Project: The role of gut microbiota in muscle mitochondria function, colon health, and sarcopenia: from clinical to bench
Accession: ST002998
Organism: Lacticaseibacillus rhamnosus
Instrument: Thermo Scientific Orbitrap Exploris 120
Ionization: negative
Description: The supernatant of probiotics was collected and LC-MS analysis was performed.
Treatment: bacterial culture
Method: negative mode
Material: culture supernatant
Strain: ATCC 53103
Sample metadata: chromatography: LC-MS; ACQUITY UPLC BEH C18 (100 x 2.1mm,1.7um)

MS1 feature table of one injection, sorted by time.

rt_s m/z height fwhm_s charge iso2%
108 247.1 1.1e5 3 - -
108 525.2 8.5e4 4 - -
109 108.0 1.1e6 5 - -
109 324.1 1.0e6 7 - -
109 119.0 1.0e6 10 - -
109 83.0 5.8e5 9 - -
109 426.1 5.3e5 5 - -
109 167.0 5.3e5 9 - -
109 301.1 2.1e5 6 - -
109 492.2 1.3e5 14 - -
110 317.1 1.3e6 7 1 29
110 310.1 8.0e5 5 - -
110 191.1 6.4e5 7 - -
110 464.1 4.5e5 5 - -
110 481.2 3.1e5 4 1 -
110 363.1 1.4e6 4 - -
110 217.0 9.3e5 7 - -
110 405.2 8.1e5 7 1 -
110 73.0 6.4e5 17 - -
110 465.2 6.0e5 4 - -
110 366.1 5.4e5 9 - -
110 110.0 4.2e5 11 - -
110 344.1 4.0e5 10 - -
110 327.1 3.6e5 9 - -
110 265.1 3.0e5 5 - -
110 380.1 2.5e5 8 - -
110 335.1 2.3e5 5 - -
110 513.2 1.9e5 5 - -
110 322.2 1.6e5 9 - -
110 483.2 1.5e5 10 - -
110 458.2 1.4e5 5 - -
110 375.2 6.2e4 6 - -
111 266.1 1.2e6 6 - -
111 203.1 1.2e6 4 - -
111 143.0 8.2e5 8 - -
111 368.2 5.0e5 4 - -
111 264.1 3.3e5 7 - -
111 470.2 2.8e5 5 - -
111 139.1 2.5e5 5 - -
111 137.0 7.3e4 15 - -
112 454.2 1.2e6 5 1 -
112 216.1 7.2e5 5 - -
112 269.1 6.9e5 7 - -
112 316.2 2.4e5 4 - -
112 277.1 2.2e5 6 - -
112 356.1 2.0e5 3 - -
112 292.1 9.2e4 11 - -
112 278.1 1.3e6 7 - -
112 149.0 6.7e5 15 - -
112 166.1 4.1e5 5 - -
112 289.1 3.9e5 9 - -
112 477.2 2.6e5 5 1 -
112 425.2 2.1e5 4 - -
112 408.2 1.7e5 5 - -
112 394.1 1.5e5 4 - -
112 330.1 1.2e5 15 - -
112 669.4 9.7e4 3 - -
113 245.1 1.5e6 5 - -
113 306.1 1.3e6 5 - -
113 246.1 1.2e6 6 - -
113 244.1 1.2e6 5 - -
113 257.1 1.1e6 4 - -
113 298.1 6.9e5 10 - -
113 325.1 6.4e5 5 - -
113 430.2 2.7e5 5 - -
113 431.1 1.5e5 5 - -
113 451.2 1.2e5 7 - -
113 471.2 8.1e4 17 - -
113 505.2 7.2e4 8 - -
113 92.0 7.1e4 9 - -
114 435.1 6.9e5 4 - -
114 422.2 2.7e5 3 - -
114 371.2 2.6e5 5 - -
114 308.1 2.5e5 5 - -
114 350.1 1.9e5 5 - -
114 396.2 1.5e5 6 - -
114 539.2 1.2e5 3 - -
114 209.1 7.9e4 6 - -
114 372.1 9.6e5 5 1 23
114 364.1 4.9e5 6 - -
114 469.2 3.4e5 9 - -
114 382.1 2.3e5 10 1 -
114 242.1 2.2e5 13 - -
114 333.1 2.0e5 8 - -
114 506.3 1.3e5 5 - -
114 462.1 1.2e5 5 - -
114 548.3 1.1e5 7 - -
114 491.2 9.5e4 3 - -
114 251.0 7.6e4 6 - -
114 546.2 6.0e4 4 - -
115 198.1 1.1e6 7 - -
115 271.1 1.0e6 5 - -
115 376.1 4.9e5 5 - -
115 413.1 3.4e5 8 - -
115 514.3 3.1e5 5 1 -
115 247.0 2.3e5 3 - -
115 384.1 2.3e5 3 - -
115 381.1 1.5e5 7 - -
115 351.1 1.2e5 3 - -
116 474.1 1.0e6 4 1 -
116 151.0 6.1e5 4 - -
116 152.0 4.8e5 5 - -
116 111.0 4.5e5 5 - -
116 496.1 3.4e5 4 - -
116 252.1 3.0e5 3 1 -
116 107.1 2.5e5 5 - -
116 399.1 1.8e5 9 - -
116 532.2 1.6e5 6 - -
116 315.1 1.6e5 18 - -
116 446.2 1.5e5 6 1 -
116 538.2 1.1e5 7 - -
116 518.3 9.5e4 5 - -
116 481.1 9.1e4 5 - -
116 402.1 5.6e4 9 - -
116 605.2 5.2e4 8 - -
116 105.0 1.5e6 9 - -
116 262.0 7.9e5 12 - -
116 378.1 5.6e5 7 - -
116 235.0 5.5e5 9 - -
116 127.0 3.2e5 7 - -
116 96.0 2.9e5 5 - -
116 156.0 2.8e5 5 - -
116 276.1 2.5e5 5 - -
116 370.1 2.4e5 6 - -
116 421.1 2.3e5 11 - -
116 504.3 2.3e5 7 - -
116 347.1 1.8e5 9 - -
116 388.1 1.6e5 12 - -
116 124.0 1.6e5 16 - -
116 493.2 9.7e4 11 - -
116 395.1 7.8e4 4 - -
116 320.1 7.7e4 10 - -
116 433.2 7.1e4 7 - -
116 209.1 6.7e4 8 - -
116 291.1 5.8e4 9 - -
117 312.2 4.3e5 8 - -
117 125.0 2.1e5 11 - -
117 390.1 1.7e5 4 - -
117 593.1 8.9e4 7 - -
117 580.3 5.0e4 5 - -
118 247.1 5.3e5 5 1 -
118 393.0 4.5e5 7 - -
118 332.1 4.2e5 5 - -
118 501.1 4.1e5 5 1 -
118 427.1 3.8e5 4 - -
118 577.1 3.6e5 6 1 -
118 406.2 6.4e4 7 - -
118 530.2 5.5e4 5 - -
118 485.1 1.5e5 4 1 -
118 118.0 1.0e5 17 - -
118 385.1 7.3e4 7 - -
118 512.2 5.3e4 4 - -
118 343.2 5.2e4 5 - -
119 236.1 3.9e5 6 - -
119 307.1 3.7e5 5 - -
119 398.1 3.3e5 4 - -
119 323.1 2.4e5 7 - -
119 407.2 1.8e5 7 - -
119 409.2 9.9e4 12 - -
119 750.4 8.3e4 3 - -
119 629.2 7.0e4 4 - -
119 157.1 6.6e4 12 - -
119 777.1 4.1e4 5 - -
120 186.1 9.8e5 9 - -
120 174.0 7.1e5 28 - -
120 241.1 5.8e5 5 - -
120 293.1 5.0e5 6 - -
120 429.1 4.4e5 7 - -
120 138.1 1.8e5 4 - -
120 397.1 1.3e5 11 - -
120 445.2 1.3e5 11 - -
120 490.2 1.0e5 13 - -
120 586.4 9.0e4 7 1 -
120 1015.6 7.9e4 11 - -
120 224.2 7.8e4 13 - -
120 971.5 5.9e4 8 - -
120 507.2 4.7e4 5 - -
120 255.2 5.6e5 13 - -
120 463.2 3.6e5 5 - -
120 311.2 2.8e5 5 - -
120 225.1 2.0e5 24 - -
120 345.1 1.2e5 5 - -
120 453.3 9.6e4 5 - -
120 1042.6 5.7e4 6 - -
120 386.1 3.7e4 6 - -
121 435.2 5.6e5 5 1 -
121 285.1 5.3e5 5 - -
121 280.1 2.3e5 5 - -
121 374.2 1.9e5 11 - -
121 522.3 1.3e5 7 1 -
121 392.1 1.1e5 4 - -
121 444.2 6.3e4 3 - -
121 104.0 3.0e4 6 - -
122 214.1 6.2e5 4 - -
122 306.2 3.8e5 3 - -
122 1059.6 1.2e5 9 1 -
122 205.1 8.1e4 5 - -
122 239.1 5.9e4 7 - -
122 532.2 5.7e4 7 - -
122 539.2 3.1e4 5 - -
122 1103.6 1.1e5 9 - -
122 82.0 3.9e4 6 - -
123 391.2 2.9e5 7 - -
123 423.1 5.7e4 7 - -
124 213.1 7.8e5 4 - -
124 123.1 2.3e5 4 - -
124 244.1 9.8e4 8 - -
124 506.2 3.9e4 3 - -
124 485.2 3.7e4 3 - -
124 173.1 7.5e5 4 - -
124 143.0 5.3e5 4 - -
124 196.1 3.7e5 7 - -
124 245.1 2.3e5 5 - -
124 159.1 2.1e5 11 - -
124 292.1 6.8e4 9 - -
124 534.3 6.0e4 5 - -
124 1105.6 2.8e4 5 - -
124 424.1 2.8e4 3 - -
125 329.1 5.6e5 5 - -
125 190.0 3.0e5 6 - -
125 351.1 2.9e5 3 - -
125 185.0 2.8e5 6 - -
125 264.1 1.7e5 5 - -
125 258.1 1.4e5 9 - -
125 368.2 1.3e5 4 - -
125 251.1 1.1e5 13 - -
125 404.2 6.7e4 5 - -
126 160.0 3.8e5 6 - -
126 108.0 1.8e5 4 - -
126 325.0 1.8e5 9 - -
126 318.1 8.7e4 3 - -
126 1086.6 5.9e4 8 1 -
126 441.1 2.9e5 3 - -
126 166.1 1.1e5 7 - -
126 1104.6 7.8e4 8 - -
126 1130.6 5.4e4 6 - -
126 206.1 3.9e4 5 - -
127 192.0 1.3e6 7 - -
127 467.1 2.0e5 4 1 -
127 253.1 1.5e5 6 - -
127 639.1 8.6e4 6 - -
127 381.1 8.4e4 3 - -
127 399.3 7.7e4 6 - -
127 448.1 5.3e4 3 - -
127 457.1 4.4e4 3 - -
128 349.1 6.2e5 3 - -
128 445.1 5.3e5 4 1 -
128 273.1 2.8e5 9 - -
128 412.1 2.5e5 5 - -
128 573.1 2.4e5 3 1 -
128 279.1 1.6e5 4 - -
128 282.1 1.5e5 3 - -
128 1147.6 1.4e5 7 - -
128 460.1 1.4e5 3 - -
128 426.2 1.2e5 4 - -
128 388.1 7.9e4 3 - -
128 434.1 7.3e4 5 - -
128 397.2 5.2e4 5 - -
128 451.2 4.8e4 5 - -
128 557.1 1.5e6 4 1 -
128 803.2 8.8e5 3 1 -
128 825.2 4.9e5 3 1 -
128 243.1 4.8e5 4 - -
128 306.2 4.1e5 4 - -
128 303.1 4.0e5 5 - -
128 135.0 3.2e5 4 - -
128 330.1 3.2e5 4 - -
128 511.2 2.2e5 3 - -
128 352.1 2.0e5 5 - -
128 847.2 1.7e5 3 1 -
128 203.1 1.6e5 4 - -
128 571.1 1.6e5 3 - -
128 305.0 1.4e5 4 - -
128 421.1 1.4e5 4 - -
128 841.2 1.1e5 3 - -
128 1191.7 1.0e5 5 1 -
128 593.1 7.4e4 3 - -
129 333.1 5.3e5 3 - -
130 379.1 8.2e5 4 - -
130 357.1 6.4e5 3 - -
130 171.0 2.4e5 7 - -
130 395.1 1.3e5 3 - -
130 396.2 9.2e4 3 - -
130 298.1 1.1e5 5 - -
131 344.2 4.7e5 7 - -
131 293.2 5.6e5 3 - -
131 263.1 3.4e5 9 - -
131 249.1 3.0e5 7 - -
131 334.2 1.6e5 3 - -
131 503.3 1.3e5 5 - -
132 364.2 2.5e5 5 - -
133 275.1 1.4e6 3 - -
133 252.1 8.3e5 5 - -
133 314.2 4.5e5 7 - -
134 247.1 2.1e5 7 - -
135 281.2 2.1e5 48 - -
135 227.1 4.9e5 3 - -
136 217.0 4.9e5 9 - -
137 489.3 1.1e6 4 - -
137 439.2 3.7e5 5 - -
139 369.8 1.3e6 6 - -
139 330.2 1.3e6 5 - -
139 164.1 7.3e5 3 - -
139 291.1 6.6e5 5 - -
139 283.3 5.3e5 25 - -
139 405.2 1.5e6 6 - -
140 269.1 1.0e6 5 - -
140 165.0 5.0e5 5 - -
140 117.0 4.9e5 7 - -
141 155.0 1.4e6 3 - -
141 131.1 1.3e6 9 - -
141 111.0 7.5e5 2 - -
141 444.2 4.5e5 3 - -
141 317.1 7.1e5 3 - -
142 160.1 8.2e5 3 - -
142 170.1 3.1e5 3 - -
143 103.0 1.0e6 3 - -
143 255.2 9.9e5 9 - -
143 213.0 5.8e5 3 - -
143 207.1 3.3e5 6 - -
143 165.1 2.4e5 6 - -
143 159.0 2.2e5 2 - -
143 98.0 6.4e5 10 - -
143 216.9 6.2e5 3 - -
143 249.1 4.7e5 4 - -
143 281.2 2.4e5 5 - -
143 372.2 9.5e4 7 - -
144 642.4 7.0e5 3 - -
144 425.2 5.0e5 10 1 -
144 229.1 4.8e5 4 - -
144 199.1 2.2e5 5 - -
144 314.2 2.0e5 5 - -
144 192.0 1.6e5 4 - -
144 109.0 1.5e5 6 - -
145 300.2 1.0e6 5 1 -
145 431.2 4.4e5 3 - -
145 452.3 4.1e5 3 - -
145 176.0 3.9e5 3 - -
145 198.1 3.7e5 3 - -
145 359.1 3.3e5 3 - -
145 212.1 1.7e5 3 - -
145 273.1 1.3e5 3 - -
145 489.2 1.1e5 7 - -
145 322.1 1.0e5 5 - -
145 203.1 2.1e5 3 - -
146 316.2 1.1e6 4 - -
146 329.2 5.4e5 3 - -
146 281.2 2.3e5 8 - -
146 252.1 1.6e5 3 - -
146 328.2 1.4e5 3 - -
146 254.1 8.1e4 5 - -
147 321.1 9.0e5 3 - -
147 223.1 2.3e5 3 - -
147 423.2 1.5e5 3 - -
147 74.0 1.5e5 12 - -
147 175.1 1.5e5 4 - -
147 421.2 1.3e5 4 - -
147 538.3 1.1e5 10 - -
147 266.1 9.4e4 6 - -
147 557.3 7.9e5 3 1 -
147 173.1 5.0e5 3 - -
147 600.3 1.3e5 3 - -
147 144.1 1.3e5 11 - -
147 225.1 1.2e5 3 - -
147 546.3 8.3e4 3 - -
148 389.2 3.2e5 9 - -
148 171.0 3.0e5 17 - -
148 312.1 2.6e5 3 - -
148 442.3 2.0e5 3 - -
148 257.1 1.8e5 5 - -
148 170.1 1.7e5 3 - -
148 195.1 6.3e4 5 - -
149 215.1 1.3e6 4 - -
149 371.2 1.8e5 6 - -
149 184.1 6.4e5 3 - -
149 214.1 4.7e5 3 - -
149 196.1 2.7e5 4 - -
149 417.2 2.4e5 3 - -
149 291.1 2.2e5 5 - -
149 443.2 1.3e5 3 - -
149 112.0 1.0e5 11 - -
149 167.0 1.0e5 8 - -
149 636.3 6.3e4 8 - -
150 274.1 4.8e5 4 - -
150 183.1 3.8e5 3 - -
150 427.1 3.1e5 3 - -
150 477.2 2.7e5 3 - -
150 785.5 2.4e5 3 - -
150 290.1 1.5e5 3 - -
150 339.1 1.3e5 3 - -
150 619.3 1.3e5 3 - -
150 377.1 1.2e5 3 - -
150 416.2 9.7e4 3 - -
150 363.1 9.1e4 3 - -
150 336.1 7.0e4 4 - -
150 540.3 5.6e4 4 - -
151 255.2 6.2e5 7 - -
151 326.2 2.6e5 6 - -
151 512.2 2.3e5 3 1 -
151 745.4 2.2e5 4 1 -
